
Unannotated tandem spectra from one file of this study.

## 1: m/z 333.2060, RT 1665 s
95.0491  10, 105.0695  11, 131.0849  11, 133.0994  12, 135.0832  11, 145.1003  13, 149.0939  12, 159.1167  12, 175.1455  14, 177.1240  13, 185.1324  9, 187.1423  9, 241.1947  13, 251.1800  28, 269.1898  62, 270.1964  15, 279.1756  21, 297.1836  89, 298.1879  23, 315.1948  100, 316.2003  28, 333.2053  70
